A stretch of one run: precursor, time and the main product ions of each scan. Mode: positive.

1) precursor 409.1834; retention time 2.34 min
94.0737;0.09  99.0437;0.10
106.0268;0.08  107.0804;0.09
123.1200;0.10  136.0594;0.10
177.0112;0.10  177.0452;0.11
181.0475;0.15  227.0673;0.10
263.1175;0.11  266.1953;0.09
267.1188;0.10  278.1613;0.34
279.1658;0.13  289.8927;0.10
330.2762;0.11  409.1820;1.00

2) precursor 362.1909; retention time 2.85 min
97.0279;0.09  121.0668;0.07
123.0429;0.06  125.0604;0.07
131.0486;0.11  137.0622;0.26
140.0468;0.11  151.0439;0.05
157.0633;0.08  161.0557;0.07
163.0764;0.07  167.0695;0.27
181.0497;1.00  182.0533;0.13
199.0601;0.06  232.0735;0.10
255.0526;0.05  301.1044;0.07

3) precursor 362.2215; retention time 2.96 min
84.9922;0.09  91.0529;0.12
95.0497;0.10  126.0426;0.09
137.0588;1.00  138.0607;0.10
146.0697;0.09  151.0742;0.15
159.0828;0.09  163.0737;0.22
167.0695;0.27  173.0960;0.12
175.0699;0.12  181.0478;0.73
203.1068;0.27  221.0960;0.12
232.0751;0.28  244.1918;0.10

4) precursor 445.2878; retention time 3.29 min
89.0608;0.79  102.0683;0.11
133.0860;1.00  166.0959;0.11
177.1122;0.66  178.1143;0.12
181.0462;0.15  195.1214;0.21
221.1401;0.19  233.0726;0.15
239.1458;0.13  240.1098;0.12
251.0787;0.18  265.1632;0.12
277.0934;0.11  283.1733;0.13
347.1687;0.16  435.2221;0.10

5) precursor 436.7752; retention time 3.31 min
87.0445;0.15  89.0611;1.00
102.0684;0.13  107.0688;0.12
133.0862;0.92  134.0918;0.08
159.0803;0.09  177.1133;0.31
181.0482;0.12  183.0840;0.09
221.1392;0.13  239.1445;0.14
247.0851;0.08  249.1124;0.34
284.1746;0.08  306.1989;0.09
331.1746;0.08  435.2338;0.17

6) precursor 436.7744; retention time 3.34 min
87.0442;0.47  133.0757;0.42
161.0660;0.40  170.0590;0.51
181.0878;0.40  189.0903;0.40
191.1002;0.41  194.1099;0.51
195.0639;0.73  239.1479;0.41
279.1238;0.44  279.1637;0.41
321.1650;0.49  333.1666;0.49
391.2019;0.51  411.7121;0.41
419.2124;0.56  435.2332;1.00

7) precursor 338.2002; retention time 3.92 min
77.0449;0.29  81.0747;0.23
95.0433;0.24  107.0534;0.27
117.0707;0.24  137.0609;0.39
141.0932;0.35  145.1031;0.30
151.0782;0.26  157.1022;0.26
163.1143;0.25  229.0426;0.23
250.1466;0.31  261.1212;0.26
263.0653;0.30  319.1908;0.26
320.1947;0.24  338.2018;1.00

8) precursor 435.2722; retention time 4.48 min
99.0475;0.03  101.0253;0.03
107.0843;0.05  125.0964;0.03
133.1078;0.03  137.0936;0.03
139.1132;0.04  168.0703;0.03
191.0422;0.03  227.1262;0.05
233.1143;0.03  243.1505;0.03
277.1748;0.03  303.0481;0.03
390.2320;0.03  433.2222;0.05
433.2566;0.14  435.2715;1.00

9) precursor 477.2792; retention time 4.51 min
89.0605;0.24  93.0698;0.34
109.1008;0.21  122.0635;0.29
125.0918;0.28  131.0860;0.26
147.0373;0.23  164.1126;0.31
175.1092;0.44  177.0471;0.23
177.1083;0.28  185.1318;0.32
205.0867;0.24  209.1172;0.26
213.1154;0.25  287.1992;0.28
475.2658;0.45  477.2807;1.00

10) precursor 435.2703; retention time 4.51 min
97.0978;0.04  107.0512;0.03
121.0988;0.03  125.0964;0.05
143.1109;0.03  149.0641;0.05
179.0762;0.03  181.0511;0.04
181.0872;0.04  223.1370;0.04
227.1236;0.07  233.1154;0.03
245.1416;0.03  333.1587;0.04
375.2225;0.03  419.2370;0.09
433.2525;0.21  435.2708;1.00

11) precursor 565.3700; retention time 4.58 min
159.0827;0.10  173.1282;0.12
177.0543;0.11  227.1288;0.13
251.1227;0.30  275.1284;0.10
283.1694;0.09  287.1283;0.10
291.1598;0.14  293.1418;0.12
299.1079;0.09  364.2142;0.10
393.1947;0.09  425.2812;0.09
447.2759;0.19  527.3397;0.10
563.3539;0.70  565.3669;1.00

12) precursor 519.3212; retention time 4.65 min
107.0858;0.13  125.0989;0.13
135.0793;0.10  145.1044;0.10
189.1118;0.10  217.1407;0.12
235.0952;0.11  241.1210;0.10
247.1256;0.09  341.1976;0.10
379.2104;0.10  387.2380;0.11
403.2390;0.11  499.3098;0.10
501.3135;0.15  517.2796;0.11
517.3123;0.19  519.3285;1.00

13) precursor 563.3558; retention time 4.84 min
109.0999;0.10  125.0978;0.10
161.0949;0.09  171.1064;0.10
189.1104;0.11  213.1120;0.13
227.1289;0.20  293.1705;0.09
319.1895;0.09  319.2221;0.10
363.2124;0.10  391.2518;0.11
447.2669;0.20  448.2707;0.12
503.2925;0.12  507.3291;0.09
561.3367;0.38  563.3539;1.00

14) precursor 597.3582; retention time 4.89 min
123.0832;0.07  135.0817;0.08
137.0609;0.07  147.0783;0.07
153.0909;0.07  207.1362;0.07
209.1139;0.09  211.0985;0.08
267.1532;0.07  335.1838;0.09
407.2048;0.06  439.2305;0.07
517.3726;0.06  579.3547;0.06
594.3713;0.06  595.2971;0.08
595.3409;0.25  597.3578;1.00

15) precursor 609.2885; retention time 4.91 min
133.0687;0.09  163.1117;0.07
189.1158;0.08  209.0781;0.17
211.0934;0.13  227.1270;0.10
245.1413;0.07  267.1550;0.10
293.1175;0.07  407.1664;0.06
419.2368;0.09  421.1855;0.12
423.2008;0.12  435.2001;0.09
436.1923;0.07  607.3024;0.09
607.3481;0.10  609.2883;1.00

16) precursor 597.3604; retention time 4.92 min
107.0855;0.19  109.0676;0.13
139.0733;0.12  147.1164;0.13
153.0906;0.14  184.0688;0.15
197.0795;0.14  238.1151;0.12
267.1631;0.14  275.2015;0.14
322.1772;0.14  351.2184;0.17
410.1839;0.12  419.2303;0.15
423.1931;0.22  594.3192;0.13
595.3375;0.35  597.3609;1.00

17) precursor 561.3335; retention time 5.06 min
97.0637;0.13  107.0849;0.18
109.0988;0.14  125.0952;0.22
133.1005;0.11  141.0928;0.15
189.1109;0.18  213.1114;0.13
227.1271;0.17  245.1398;0.17
321.1682;0.11  361.2336;0.12
387.2335;0.16  445.2610;0.14
543.3276;0.13  559.2788;0.16
559.3236;0.19  561.3378;1.00

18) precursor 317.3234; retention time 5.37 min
83.0864;0.05  99.0813;0.04
102.0920;0.14  105.0343;0.94
106.0362;0.20  107.0343;0.05
120.1027;0.05  124.0430;0.05
149.0596;1.00  150.0635;0.22
151.0659;0.05  197.1012;0.06
219.1314;0.05  250.1342;0.05
255.2912;0.04  272.2950;0.03
300.2876;0.04  317.3196;0.14

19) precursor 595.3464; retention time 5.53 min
107.0843;0.11  125.0957;0.21
189.1152;0.10  207.1206;0.10
209.1139;0.19  211.0900;0.08
227.1279;0.12  267.1554;0.08
291.1989;0.10  337.2302;0.09
407.2379;0.21  409.2197;0.16
410.2213;0.08  435.2264;0.18
557.3360;0.09  577.3279;0.09
593.3373;0.22  595.3453;1.00

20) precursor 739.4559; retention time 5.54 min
184.0700;0.08  189.1095;0.08
227.1262;0.11  235.1347;0.07
259.1601;0.07  339.0222;0.07
353.2281;0.12  393.3126;0.07
409.2188;0.13  411.2395;0.07
493.3030;0.06  521.2726;0.06
535.3273;0.09  551.3439;0.08
581.3201;0.10  737.4199;0.15
737.4913;0.32  739.4572;1.00

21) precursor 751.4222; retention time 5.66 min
125.0971;0.20  151.1149;0.13
169.1019;0.12  223.1319;0.14
249.1488;0.16  277.1838;0.15
289.1825;0.13  291.1557;0.15
317.2073;0.13  335.1855;0.12
351.2202;0.21  365.1942;0.11
367.2159;0.13  563.3157;0.18
621.1888;0.11  749.3945;0.21
749.4168;0.18  751.4227;1.00

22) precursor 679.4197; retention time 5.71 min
95.0883;0.05  139.0756;0.07
145.0975;0.09  189.1080;0.08
227.1253;0.11  249.1500;0.06
293.2153;0.06  351.2155;0.07
375.2560;0.07  415.2352;0.05
435.2689;0.05  437.2649;0.06
488.3397;0.07  491.3150;0.07
561.3427;0.06  677.3552;0.18
677.4025;0.16  679.4149;1.00

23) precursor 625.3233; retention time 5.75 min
149.0964;0.07  155.1069;0.07
210.1227;0.08  211.0964;0.10
229.1498;0.08  269.9412;0.08
290.9240;0.08  359.2278;0.08
393.9691;0.09  437.2165;0.13
439.2290;0.08  477.9867;0.10
540.0107;0.18  541.0020;0.17
622.0281;1.00  623.0327;0.30
623.3303;0.29  625.3162;0.43

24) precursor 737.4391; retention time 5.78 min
165.0982;0.12  227.1293;0.17
241.1488;0.14  245.1339;0.10
251.1212;0.11  291.1662;0.12
306.1728;0.11  351.2151;0.29
353.2240;0.14  409.2218;0.23
435.1993;0.11  561.3356;0.11
598.3432;0.10  679.3717;0.11
721.4679;0.11  734.4048;0.16
735.4397;0.44  737.4444;1.00

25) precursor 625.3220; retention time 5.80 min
121.1011;0.12  142.9399;0.08
151.0709;0.10  211.0946;0.12
227.1198;0.09  228.1304;0.11
245.1357;0.10  307.7324;0.09
325.2312;0.12  349.9744;0.08
437.2130;0.22  453.2424;0.09
540.0073;0.19  541.0045;0.09
622.0278;1.00  623.0273;0.47
623.3411;0.16  625.3168;0.39

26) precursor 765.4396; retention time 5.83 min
109.1030;0.06  145.0980;0.06
147.1196;0.06  155.1068;0.09
169.1202;0.06  189.1130;0.12
227.1266;0.25  249.1100;0.06
351.2116;0.11  437.2101;0.10
439.2269;0.09  577.3264;0.14
590.3231;0.06  762.3891;0.06
762.4359;0.06  762.4897;0.06
763.4175;0.19  765.4378;1.00

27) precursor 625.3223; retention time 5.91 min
125.0975;0.13  189.1122;0.13
205.1052;0.09  211.0981;0.08
253.1602;0.10  393.9731;0.08
409.2170;0.11  435.3249;0.10
437.2202;0.11  475.9989;0.11
477.9942;0.11  540.0057;0.20
558.0079;0.08  559.0109;0.08
621.9399;0.10  622.0277;1.00
623.0321;0.31  625.3179;0.38

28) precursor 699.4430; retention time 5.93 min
133.0643;0.03  147.1187;0.04
161.0912;0.04  171.1017;0.03
177.1114;0.03  189.1193;0.03
190.1223;0.03  200.0957;0.03
245.1401;0.03  381.2213;0.04
511.3380;0.06  605.4191;0.03
681.4369;0.04  684.4636;0.03
696.4214;0.03  697.3713;0.05
697.4241;0.10  699.4447;1.00

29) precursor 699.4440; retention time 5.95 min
189.1136;0.09  222.1446;0.06
227.1253;0.25  245.1439;0.07
265.1438;0.10  309.2739;0.06
353.2456;0.11  399.2256;0.08
483.2446;0.07  491.3023;0.08
511.3475;0.11  541.3303;0.07
585.3447;0.08  605.4182;0.09
683.4308;0.07  696.3964;0.13
697.4199;0.13  699.4451;1.00

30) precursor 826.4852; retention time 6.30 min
125.0943;0.07  133.0834;0.05
171.1031;0.07  189.1112;0.21
221.1359;0.05  227.1277;1.00
228.1290;0.16  245.1388;0.88
246.1415;0.17  247.1652;0.04
255.2305;0.05  257.2430;0.04
283.2342;0.04  313.2721;0.76
314.2768;0.15  483.3658;0.34
484.3702;0.08  485.3696;0.04

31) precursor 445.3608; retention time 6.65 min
109.0833;0.03  118.0762;0.03
127.0387;0.03  127.0746;0.03
159.1245;0.03  161.1320;0.03
167.0664;0.03  173.1288;0.03
175.1095;0.03  179.1486;0.03
261.1808;0.03  293.1068;0.03
312.2534;0.04  314.0966;0.03
369.3023;0.03  391.3318;0.03
409.2521;0.03  443.3312;1.00

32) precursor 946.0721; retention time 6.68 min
89.0583;0.09  113.0577;0.03
117.0892;0.03  131.0679;0.04
133.0839;0.18  144.0732;0.04
177.1086;0.12  178.1098;0.03
188.0978;0.04  221.1340;0.04
265.1580;0.04  283.1709;0.04
283.2573;1.00  284.2617;0.17
285.2637;0.03  333.1775;0.03
377.2046;0.05  421.2342;0.03

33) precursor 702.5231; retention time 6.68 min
87.0423;0.06  89.0586;0.19
90.0619;0.07  124.0797;0.07
131.0632;0.06  133.0835;0.20
168.1007;0.06  175.0950;0.06
177.1083;0.31  183.2137;0.07
213.1102;0.06  239.1432;0.07
269.1752;0.06  283.2563;1.00
284.2597;0.18  309.1860;0.06
311.2870;0.18  699.4183;0.09

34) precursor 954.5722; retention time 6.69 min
87.0428;0.04  89.0589;0.13
117.0913;0.05  131.0683;0.04
133.0841;0.24  166.0864;0.04
175.0891;0.04  177.1080;0.12
210.1153;0.03  221.1361;0.10
243.1143;0.04  283.1684;0.06
283.2570;1.00  284.2619;0.20
309.1864;0.05  327.1918;0.03
333.1830;0.04  377.2051;0.03

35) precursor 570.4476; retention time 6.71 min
85.1064;0.09  89.0584;0.25
95.0899;0.07  117.0860;0.08
123.1176;0.08  127.1451;0.07
133.0838;0.66  163.1106;0.09
177.1096;0.17  221.1340;0.18
227.1260;0.08  255.2266;1.00
256.2304;0.28  283.1677;0.10
283.2568;0.38  284.2598;0.14
371.2219;0.11  553.4017;0.08

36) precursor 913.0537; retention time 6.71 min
89.0588;0.11  102.0667;0.05
115.0731;0.04  133.0845;0.10
144.0754;0.03  166.0866;0.03
175.0945;0.05  177.1090;0.10
221.1315;0.03  254.1378;0.03
265.1595;0.03  283.1721;0.05
283.2580;1.00  284.2620;0.27
285.2655;0.03  351.2371;0.03
377.2054;0.04  421.2338;0.04

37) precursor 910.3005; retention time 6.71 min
87.0426;0.04  89.0593;0.09
133.0845;0.14  144.0737;0.03
159.0979;0.03  166.0876;0.03
177.1093;0.14  188.1018;0.02
221.1350;0.04  254.1358;0.02
283.1703;0.07  283.2574;1.00
284.2631;0.21  285.2657;0.03
333.1821;0.03  377.2106;0.04
415.3340;0.03  421.2335;0.03

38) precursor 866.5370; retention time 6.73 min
87.0448;0.03  89.0606;0.08
117.0909;0.04  131.0687;0.03
133.0858;0.20  144.0752;0.03
146.0938;0.03  166.0882;0.02
177.1114;0.08  188.1008;0.04
210.1151;0.03  221.1367;0.06
265.1623;0.02  283.1694;0.05
283.2612;1.00  284.2653;0.21
377.2129;0.03  421.2391;0.02

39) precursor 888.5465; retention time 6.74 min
87.0423;0.04  89.0604;0.14
102.0671;0.03  113.0599;0.04
114.0644;0.03  133.0852;0.18
159.0870;0.03  177.1105;0.13
221.1365;0.04  222.1383;0.03
255.2299;0.03  265.1602;0.04
283.1710;0.05  283.2617;1.00
284.2642;0.28  285.2655;0.04
377.2109;0.04  419.2225;0.03

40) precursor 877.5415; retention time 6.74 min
87.0437;0.04  89.0598;0.08
117.0907;0.04  133.0854;0.28
134.0890;0.04  144.0788;0.04
177.1121;0.15  188.1030;0.05
254.1399;0.05  283.1726;0.08
283.2609;1.00  284.2646;0.22
309.1855;0.05  327.2807;0.05
353.2122;0.05  377.2088;0.06
393.2090;0.04  421.2375;0.06

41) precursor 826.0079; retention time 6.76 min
87.0460;0.03  89.0604;0.05
109.1044;0.04  133.0863;0.16
144.0776;0.06  177.1137;0.12
188.1026;0.03  221.1390;0.05
283.1729;0.03  283.2632;1.00
284.2662;0.24  285.2708;0.05
311.2933;0.03  327.2020;0.03
377.2138;0.03  421.2372;0.03
823.5386;0.04  824.4808;0.03

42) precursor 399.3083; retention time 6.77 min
56.9158;0.02  93.0681;0.03
96.1068;0.02  109.1031;0.03
145.1337;0.02  190.1407;0.02
191.0644;0.02  213.1734;0.02
244.2108;0.02  275.2712;0.02
296.2962;0.20  297.2993;0.05
309.2825;0.02  310.3081;0.05
311.3203;0.04  381.2851;0.02
397.2888;0.02  399.3077;1.00

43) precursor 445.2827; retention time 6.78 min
83.0502;0.03  95.0847;0.03
119.0844;0.02  121.1021;0.03
123.1267;0.03  131.0871;0.02
133.0874;0.02  151.1324;0.02
154.0940;0.02  171.1231;0.02
189.1266;0.02  234.1558;0.03
251.1813;0.02  255.2319;0.13
256.2409;0.07  346.3147;0.02
419.2303;0.03  443.3338;1.00

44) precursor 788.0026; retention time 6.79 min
87.0449;0.03  89.0602;0.10
117.0906;0.04  124.0811;0.03
133.0860;0.21  134.0896;0.04
144.0790;0.03  146.0928;0.03
177.1124;0.14  188.1049;0.04
221.1360;0.07  243.1236;0.03
254.1449;0.03  283.1754;0.06
283.2638;1.00  284.2660;0.20
311.2970;0.03  333.1872;0.03

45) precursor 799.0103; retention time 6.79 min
89.0613;0.08  133.0854;0.23
177.1129;0.16  199.0965;0.05
221.1388;0.08  239.1501;0.05
255.2324;0.16  283.1769;0.05
283.2631;1.00  284.2650;0.16
311.2957;0.05  327.2021;0.06
333.1901;0.06  377.2181;0.07
421.2415;0.04  437.2376;0.04
795.5427;0.13  796.5455;0.12

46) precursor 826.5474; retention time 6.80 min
107.0886;0.10  125.0988;0.09
133.0860;0.21  177.1103;0.17
179.1041;0.09  184.0746;0.15
221.1404;0.11  267.2674;0.09
283.2627;0.16  284.2630;0.09
311.2961;0.37  312.3001;0.10
341.3080;0.12  823.5381;1.00
824.4555;0.16  824.5413;0.81
824.7845;0.09  826.5497;0.13

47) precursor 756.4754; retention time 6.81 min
87.0441;0.05  89.0609;0.08
133.0874;0.15  146.0957;0.04
177.1122;0.11  199.0941;0.04
221.1379;0.06  239.1486;0.03
255.2314;0.10  283.1747;0.05
283.2632;1.00  284.2651;0.18
285.2708;0.04  311.2940;0.04
333.1869;0.04  377.2142;0.05
437.2393;0.04  463.2510;0.03

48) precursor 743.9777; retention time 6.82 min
87.0445;0.04  89.0601;0.09
133.0860;0.22  175.0970;0.02
177.1131;0.22  188.1042;0.03
221.1394;0.08  239.2350;0.03
265.1599;0.02  283.1768;0.07
283.2635;1.00  284.2662;0.22
309.2728;0.03  311.2956;0.08
333.1894;0.03  375.1980;0.03
377.2123;0.06  421.2373;0.03

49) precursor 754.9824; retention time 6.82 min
89.0611;0.12  133.0862;0.22
177.1118;0.15  188.1032;0.05
221.1414;0.04  255.2333;0.10
256.2383;0.08  283.1708;0.07
283.2637;1.00  284.2676;0.19
285.2686;0.05  311.2914;0.12
333.1900;0.05  377.2134;0.05
421.2435;0.05  751.5194;0.11
752.4503;0.06  752.5182;0.14

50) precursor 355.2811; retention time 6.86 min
79.0576;0.07  91.0560;0.10
95.0475;0.07  133.1008;0.07
173.1318;0.06  193.1229;0.07
234.0394;0.05  239.0317;0.06
263.2429;0.09  353.3550;0.20
355.2798;1.00

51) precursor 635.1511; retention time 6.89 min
89.0581;0.06  133.0854;0.16
173.1292;0.04  177.1114;0.10
184.0728;0.17  199.1444;0.04
221.1382;0.07  283.2629;1.00
284.2641;0.23  297.2799;0.06
309.2784;0.04  311.2943;0.10
317.1654;0.05  333.1889;0.05
334.1925;0.05  377.2149;0.08
421.2365;0.05  633.4497;0.15

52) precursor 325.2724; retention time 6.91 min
79.0594;0.07  81.0711;0.05
98.0729;0.05  131.0526;0.06
154.8073;0.05  186.2212;1.00
187.1292;0.07  187.2235;0.22
249.8822;0.06

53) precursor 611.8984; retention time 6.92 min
89.0619;0.14  121.1018;0.09
125.0960;0.09  133.0861;0.30
137.1314;0.09  166.0934;0.11
177.1134;0.35  216.1501;0.09
239.1448;0.09  243.1221;0.13
283.1768;0.16  283.2625;1.00
284.2680;0.20  311.2932;0.68
312.2941;0.18  321.2233;0.09
499.3245;0.10  567.2982;0.09

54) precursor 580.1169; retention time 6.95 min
87.0455;0.12  89.0608;0.37
133.0858;0.42  177.1130;0.31
195.1186;0.19  221.1361;0.18
269.2456;0.38  270.2520;0.17
283.2623;1.00  284.2661;0.23
305.1700;0.13  311.2941;0.75
312.2975;0.34  377.2115;0.20
397.3452;0.63  398.3450;0.37
525.2826;0.14  577.4036;0.14

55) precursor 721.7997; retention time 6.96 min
87.0443;0.03  89.0594;0.06
121.1017;0.02  124.0798;0.03
133.0860;0.14  144.0781;0.02
177.1111;0.08  221.1382;0.03
232.1308;0.02  283.2626;1.00
284.2667;0.17  285.2653;0.02
309.1869;0.02  311.2961;0.04
333.1847;0.04  377.2163;0.04
421.2393;0.02  719.4354;0.03

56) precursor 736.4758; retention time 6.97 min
87.0442;0.05  89.0609;0.05
133.0875;0.42  146.0916;0.04
175.0952;0.05  177.1138;0.18
221.1381;0.09  239.2401;0.04
283.1722;0.06  283.2626;1.00
284.2664;0.46  311.2941;0.58
312.2986;0.17  327.1981;0.04
377.2135;0.05  733.4592;0.06
734.4413;0.06  736.4707;0.09

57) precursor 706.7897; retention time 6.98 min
89.0590;0.03  109.1004;0.02
133.0866;0.13  177.1111;0.06
178.1140;0.03  199.0974;0.02
239.1508;0.02  239.2368;0.03
283.1782;0.03  283.2628;1.00
284.2661;0.19  285.2684;0.03
311.2924;0.04  327.2896;0.02
333.1897;0.04  377.2134;0.06
421.2436;0.03  513.3403;0.03

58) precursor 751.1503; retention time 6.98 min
87.0446;0.03  89.0604;0.10
102.0685;0.04  133.0862;0.25
144.0769;0.06  166.0914;0.05
175.0958;0.06  177.1122;0.14
188.1031;0.06  210.1157;0.04
221.1380;0.09  254.1423;0.03
283.1763;0.07  283.2621;0.06
311.2942;1.00  312.2987;0.23
313.2979;0.03  327.2012;0.03

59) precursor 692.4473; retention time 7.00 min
89.0605;0.06  95.0853;0.03
133.0860;0.18  166.0889;0.02
177.1124;0.11  184.0705;0.03
201.1104;0.02  221.1375;0.04
227.1298;0.03  283.1747;0.02
283.2628;1.00  284.2649;0.23
285.2680;0.05  311.2943;0.11
377.2115;0.03  421.2374;0.05
441.2828;0.02  507.3710;0.02

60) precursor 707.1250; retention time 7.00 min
89.0602;0.08  102.0691;0.04
117.0901;0.05  131.0699;0.04
133.0856;0.29  146.0940;0.06
177.1129;0.16  188.1015;0.06
221.1361;0.05  283.1723;0.04
283.2626;0.45  284.2645;0.12
311.2935;1.00  312.2973;0.34
313.2980;0.05  377.2138;0.04
419.2225;0.04  421.2389;0.04

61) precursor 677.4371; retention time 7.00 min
89.0610;0.09  133.0863;0.16
177.1116;0.05  221.1373;0.02
283.1749;0.02  283.2622;1.00
284.2661;0.21  285.2650;0.02
311.2953;0.07  312.2968;0.02
333.1884;0.02  349.1838;0.03
375.2032;0.02  377.2134;0.04
421.2378;0.02  463.2481;0.02
469.3029;0.03  499.3291;0.02

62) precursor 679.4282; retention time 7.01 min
89.0603;0.05  117.0938;0.04
133.0874;0.08  137.1320;0.03
177.1112;0.11  199.0932;0.03
210.1149;0.04  221.1388;0.03
283.1754;0.06  283.2625;1.00
284.2655;0.25  285.2685;0.03
311.2927;0.13  377.2117;0.05
551.3013;0.03  657.3661;0.03
677.4250;0.04  677.4705;0.03

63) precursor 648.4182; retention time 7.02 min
87.0454;0.03  89.0602;0.05
109.0991;0.04  133.0854;0.11
177.1102;0.11  221.1366;0.03
227.1253;0.02  239.2347;0.02
283.1721;0.04  283.2607;1.00
284.2633;0.17  285.2703;0.02
311.2915;0.08  312.2966;0.02
333.1887;0.04  377.2109;0.05
421.2364;0.04  463.2483;0.02

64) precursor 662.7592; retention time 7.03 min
89.0604;0.05  95.0853;0.04
133.0853;0.16  159.1128;0.03
177.1107;0.06  178.1137;0.05
184.0730;0.06  189.1101;0.03
283.1737;0.08  283.2609;1.00
284.2639;0.22  285.2696;0.04
311.2927;0.18  312.2939;0.06
331.1738;0.04  333.1859;0.04
377.2164;0.05  485.3073;0.04

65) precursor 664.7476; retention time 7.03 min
89.0611;0.07  90.0651;0.06
121.1011;0.05  133.0857;0.28
137.1317;0.05  177.1123;0.14
184.0724;0.11  189.1086;0.04
199.0934;0.05  283.1747;0.06
283.2611;1.00  284.2644;0.20
287.1417;0.08  311.2919;0.47
312.2940;0.13  333.1784;0.05
377.2129;0.04  421.2369;0.05

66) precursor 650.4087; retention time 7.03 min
89.0598;0.04  133.0841;0.05
144.0802;0.03  177.1099;0.15
184.0732;0.03  188.0990;0.04
254.1516;0.03  261.1340;0.03
283.2615;1.00  284.2643;0.28
285.2675;0.04  311.2917;0.12
312.2927;0.03  333.1879;0.05
377.2157;0.05  421.2417;0.04
647.4118;0.03  648.4033;0.03

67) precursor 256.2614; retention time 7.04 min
88.0775;0.16  93.0692;0.08
94.0632;0.08  95.0857;0.09
96.0806;0.10  100.0780;0.09
102.0915;0.11  107.0835;0.07
111.0893;0.07  116.9643;0.09
144.1406;0.05  151.9298;0.08
161.1252;0.07  172.1686;0.06
186.1717;0.09  236.2365;0.07
256.2604;1.00

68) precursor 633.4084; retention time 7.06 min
89.0611;0.08  95.0871;0.11
107.0856;0.09  133.0850;0.20
177.1112;0.27  189.1104;0.12
221.1312;0.09  227.1250;0.09
283.1828;0.11  283.2600;1.00
284.2641;0.27  311.1631;0.08
311.2942;0.32  312.2957;0.08
333.1757;0.07  393.2048;0.08
411.3492;0.07  631.3987;0.12

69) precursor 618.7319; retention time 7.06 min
89.0594;0.13  133.0846;0.16
177.1109;0.09  183.1150;0.05
227.1287;0.05  239.1479;0.05
283.1735;0.06  283.2603;1.00
284.2641;0.30  311.2902;0.17
312.2965;0.06  377.2103;0.07
393.9644;0.06  413.9737;0.05
421.2309;0.06  477.9922;0.05
513.3345;0.05  539.9990;0.07

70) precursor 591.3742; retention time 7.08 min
89.0584;0.11  123.1155;0.04
124.0813;0.04  133.0861;0.22
177.1119;0.11  221.1368;0.05
283.2613;1.00  284.2642;0.17
311.2933;0.30  312.2952;0.06
331.1734;0.05  333.1877;0.06
349.1871;0.04  377.2143;0.08
421.2358;0.05  463.2495;0.05
569.3062;0.04  589.4193;0.08

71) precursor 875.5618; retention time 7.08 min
89.0596;0.07  133.0858;0.19
177.1118;0.08  221.1342;0.04
269.2467;0.18  270.2482;0.05
283.2611;1.00  284.2652;0.24
285.2648;0.05  311.2902;0.09
387.2975;0.03  765.6569;0.04
790.4294;0.05  793.8607;0.03
871.5156;0.04  872.5865;0.04
873.4852;0.03  875.5612;0.05

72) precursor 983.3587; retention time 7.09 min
87.0449;0.04  89.0599;0.13
113.0582;0.04  117.0897;0.04
133.0862;0.31  177.1119;0.19
188.1038;0.08  210.1176;0.05
219.1260;0.05  221.1383;0.06
243.1203;0.04  245.1362;0.04
283.1723;0.06  311.2937;1.00
312.2958;0.26  313.2989;0.04
421.2367;0.04  443.3669;0.04

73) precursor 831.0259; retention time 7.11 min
117.0906;0.03  133.0835;0.12
177.1108;0.08  184.0703;0.03
221.1369;0.03  223.1257;0.03
269.2423;0.04  283.1667;0.03
283.2589;1.00  284.2617;0.18
311.2864;0.04  321.2078;0.03
377.2096;0.05  378.2000;0.03
393.1960;0.03  421.2389;0.03
703.4216;0.03  815.4626;0.03

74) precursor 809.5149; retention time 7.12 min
89.0603;0.04  117.0889;0.03
133.0848;0.06  134.0887;0.03
177.1093;0.11  184.0688;0.02
239.2314;0.02  283.1719;0.04
283.2584;1.00  284.2620;0.30
311.2892;0.08  312.2917;0.03
327.2827;0.02  333.1860;0.04
353.2568;0.04  419.2238;0.02
421.2354;0.04  807.5159;0.03

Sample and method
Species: Homo sapiens
Instrument: maXis
Method: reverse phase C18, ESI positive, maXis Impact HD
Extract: methanol 100%
Clinical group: transplant recipients, chronic illness
Treatment: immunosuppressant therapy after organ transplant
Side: Right
Time: lab visit
Material: hand skin swab
Title: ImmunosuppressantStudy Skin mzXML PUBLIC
